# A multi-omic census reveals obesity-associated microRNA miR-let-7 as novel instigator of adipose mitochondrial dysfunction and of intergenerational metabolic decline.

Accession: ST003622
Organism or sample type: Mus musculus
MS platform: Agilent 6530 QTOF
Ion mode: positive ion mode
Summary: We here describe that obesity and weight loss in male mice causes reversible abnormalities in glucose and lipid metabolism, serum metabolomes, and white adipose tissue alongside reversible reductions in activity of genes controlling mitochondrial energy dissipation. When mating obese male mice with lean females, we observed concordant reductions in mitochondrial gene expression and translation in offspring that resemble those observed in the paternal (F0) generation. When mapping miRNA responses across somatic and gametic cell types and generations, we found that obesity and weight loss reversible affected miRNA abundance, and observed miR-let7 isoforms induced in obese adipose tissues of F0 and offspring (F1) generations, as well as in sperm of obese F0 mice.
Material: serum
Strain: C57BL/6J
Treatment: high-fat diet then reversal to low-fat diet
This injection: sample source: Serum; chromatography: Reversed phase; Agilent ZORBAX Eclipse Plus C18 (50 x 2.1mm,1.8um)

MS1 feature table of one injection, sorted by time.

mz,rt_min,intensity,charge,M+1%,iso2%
240.101,1.53,1.9e3,-,-,-
283.091,1.53,1.5e3,-,-,-
231.051,1.53,8.7e2,-,-,-
133.515,1.53,8.6e2,-,-,-
91.021,1.53,8.4e2,-,-,-
85.031,1.53,7.8e2,-,-,-
65.019,1.53,7.6e2,-,-,-
231.978,1.53,6.7e2,-,-,-
192.069,1.54,1.9e3,-,-,-
142.948,1.54,1.1e3,-,-,-
272.001,1.54,6.8e2,-,-,-
224.128,1.54,1.2e3,-,-,-
162.075,1.55,3.0e3,-,-,-
136.048,1.55,1.9e3,-,-,-
169.047,1.55,1.9e3,-,-,-
116.071,1.55,1.8e3,-,-,-
213.125,1.55,1.6e3,-,-,-
287.983,1.55,9.3e2,-,-,-
315.131,1.56,1.0e3,-,-,-
185.047,1.56,9.0e2,-,-,-
230.987,1.56,8.3e2,-,-,-
179.991,1.56,9.0e2,-,-,-
156.066,1.57,2.0e3,-,-,-
123.059,1.57,1.1e3,-,-,-
242.159,1.57,6.7e2,-,-,-
206.047,1.57,1.6e3,-,-,-
113.962,1.57,8.6e2,-,-,-
154.970,1.57,7.7e2,-,-,-
252.014,1.57,7.0e2,-,-,-
146.077,1.58,7.1e2,-,-,-
172.957,1.58,2.9e3,1,18,-
131.930,1.58,1.8e3,-,-,-
85.028,1.58,7.9e2,-,-,-
388.110,1.59,4.0e3,2,40,-
775.212,1.59,1.3e3,-,-,-
167.013,1.59,1.1e3,-,-,-
179.994,1.59,9.1e2,-,-,-
176.029,1.59,7.3e2,-,-,-
389.107,1.59,7.6e2,-,-,-
150.980,1.59,7.2e2,-,-,-
331.169,1.60,2.9e3,2,36,-
243.086,1.60,1.3e3,-,-,-
329.028,1.60,1.2e3,-,-,-
959.965,1.60,8.4e2,-,-,-
184.983,1.60,6.7e2,-,-,-
159.023,1.61,1.5e3,-,-,-
661.322,1.61,1.2e3,-,-,-
263.075,1.61,1.2e3,-,-,-
136.050,1.61,2.4e3,-,-,-
162.530,1.61,2.1e3,-,-,-
325.018,1.61,2.1e3,-,-,-
334.974,1.61,1.7e3,-,-,-
345.002,1.61,1.6e3,-,-,-
120.069,1.61,1.2e3,-,-,-
116.104,1.61,1.0e3,-,-,-
533.112,1.61,9.5e2,-,-,-
513.106,1.61,8.7e2,-,-,-
306.151,1.61,7.2e2,-,-,-
133.050,1.62,1.4e3,-,-,-
115.038,1.62,1.1e3,-,-,-
105.055,1.62,2.2e3,-,-,-
180.102,1.62,1.2e3,-,-,-
127.038,1.62,1.1e3,-,-,-
212.054,1.63,3.6e3,-,-,-
190.072,1.63,3.6e3,-,-,-
326.123,1.63,1.0e3,-,-,-
116.976,1.63,9.7e2,-,-,-
198.106,1.63,9.6e2,-,-,-
195.995,1.63,8.4e2,-,-,-
90.508,1.63,6.8e2,-,-,-
202.030,1.63,1.3e3,-,-,-
366.116,1.63,1.1e3,-,-,-
156.070,1.64,1.1e3,-,-,-
178.122,1.64,1.2e3,-,-,-
169.042,1.64,1.1e3,-,-,-
150.976,1.64,7.4e2,-,-,-
106.047,1.64,7.2e2,-,-,-
238.093,1.65,1.6e3,-,-,-
174.954,1.65,1.4e3,-,-,-
280.138,1.65,7.1e2,-,-,-
98.984,1.65,1.6e3,-,-,-
383.095,1.65,1.4e3,-,-,-
273.157,1.65,1.1e3,-,-,-
361.137,1.67,3.8e3,1,21,-
304.139,1.67,1.5e3,-,-,-
378.140,1.67,1.1e3,-,-,-
130.525,1.67,9.0e2,-,-,-
322.128,1.67,1.6e3,-,-,-
81.938,1.67,7.8e2,-,-,-
88.076,1.67,7.1e2,-,-,-
122.967,1.67,7.1e2,-,-,-
125.987,1.68,3.6e3,-,-,-
245.160,1.68,1.4e3,-,-,-
192.121,1.69,1.8e3,-,-,-
224.129,1.69,1.2e3,-,-,-
214.077,1.69,6.9e2,-,-,-
77.039,1.69,3.1e3,-,-,-
233.113,1.69,2.7e3,-,-,-
120.060,1.69,1.4e3,-,-,-
273.976,1.69,9.7e2,-,-,-
213.124,1.69,7.8e2,-,-,-
132.078,1.70,4.1e3,-,-,-
107.050,1.70,3.2e3,-,-,-
453.051,1.70,3.2e3,1,23,37
582.175,1.70,2.5e3,1,37,-
598.145,1.70,2.5e3,1,24,-
271.979,1.70,1.7e3,-,-,-
417.075,1.70,1.5e3,-,-,-
109.071,1.70,8.6e2,-,-,-
620.127,1.70,8.3e2,-,-,-
590.169,1.70,8.2e2,-,-,-
124.083,1.70,7.9e2,-,-,-
220.039,1.70,3.1e3,-,-,-
226.046,1.70,2.8e3,-,-,-
95.049,1.70,2.7e3,-,-,-
568.184,1.70,2.1e3,1,35,-
112.050,1.70,2.0e3,-,-,-
258.109,1.70,1.9e3,-,-,-
363.155,1.70,1.8e3,-,-,-
401.102,1.70,1.3e3,-,-,-
167.013,1.70,1.2e3,-,-,-
183.986,1.70,8.1e2,-,-,-
439.059,1.70,6.8e2,-,-,-
280.092,1.71,4.0e3,-,-,-
282.007,1.71,2.2e3,-,-,-
175.119,1.71,1.9e3,-,-,-
296.063,1.71,1.3e3,-,-,-
178.120,1.71,1.1e3,-,-,-
163.062,1.71,8.5e2,-,-,-
205.128,1.72,1.4e3,-,-,-
156.069,1.72,1.1e3,-,-,-
959.967,1.72,1.0e3,-,-,-
105.047,1.72,7.8e2,-,-,-
160.128,1.72,7.0e2,-,-,-
101.079,1.73,9.2e2,-,-,-
151.037,1.73,7.8e2,-,-,-
353.135,1.73,1.9e3,1,28,-
153.039,1.73,7.5e2,-,-,-
365.172,1.73,7.5e2,-,-,-
107.087,1.73,7.0e2,-,-,-
96.960,1.73,6.7e2,-,-,-
353.132,1.74,2.5e3,1,22,-
348.162,1.74,1.2e3,-,-,-
103.042,1.74,1.1e3,-,-,-
184.985,1.74,8.1e2,-,-,-
694.140,1.74,1.2e3,-,-,-
336.120,1.74,7.6e2,-,-,-
97.969,1.75,2.1e3,-,-,-
191.056,1.75,1.1e3,-,-,-
178.122,1.75,1.1e3,-,-,-
154.968,1.75,9.3e2,-,-,-
228.084,1.75,2.2e3,-,-,-
179.991,1.75,1.9e3,-,-,-
305.098,1.75,1.1e3,-,-,-
327.083,1.75,9.6e2,-,-,-
205.043,1.75,8.1e2,-,-,-
139.965,1.75,6.9e2,-,-,-
90.508,1.76,1.2e3,-,-,-
206.103,1.76,1.1e3,-,-,-
84.960,1.76,9.9e2,-,-,-
102.013,1.77,2.6e3,-,-,-
194.119,1.77,2.1e3,-,-,-
135.004,1.77,2.0e3,-,-,-
208.063,1.77,1.7e3,-,-,-
265.025,1.77,8.3e2,-,-,-
142.952,1.77,7.7e2,-,-,-
89.508,1.77,3.2e3,-,-,-
202.028,1.77,1.1e3,-,-,-
122.964,1.77,8.6e2,-,-,-
130.008,1.78,2.3e3,-,-,-
110.010,1.78,1.2e3,-,-,-
195.993,1.78,9.9e2,-,-,-
128.070,1.78,8.8e2,-,-,-
130.084,1.78,8.0e2,-,-,-
221.093,1.78,2.4e3,-,-,-
174.954,1.78,1.2e3,-,-,-
316.112,1.78,9.6e2,-,-,-
146.077,1.78,8.8e2,-,-,-
158.962,1.79,3.0e3,1,15,-
156.064,1.79,1.1e3,-,-,-
101.076,1.79,9.0e2,-,-,-
151.038,1.79,8.1e2,-,-,-
222.105,1.79,7.8e2,-,-,-
188.093,1.79,1.9e3,-,-,-
223.989,1.79,8.2e2,-,-,-
188.998,1.80,1.6e3,-,-,-
103.039,1.80,7.8e2,-,-,-
123.051,1.81,7.1e2,-,-,-
147.111,1.81,1.4e3,-,-,-
419.170,1.81,1.3e3,-,-,-
184.982,1.81,1.3e3,-,-,-
154.084,1.82,4.1e3,1,13,-
176.067,1.82,2.5e3,-,-,-
304.048,1.82,2.4e3,-,-,-
393.034,1.82,2.1e3,-,-,-
435.142,1.82,2.1e3,1,32,-
326.030,1.82,1.6e3,-,-,-
427.163,1.82,1.5e3,-,-,-
73.029,1.82,1.5e3,-,-,-
69.071,1.82,1.4e3,-,-,-
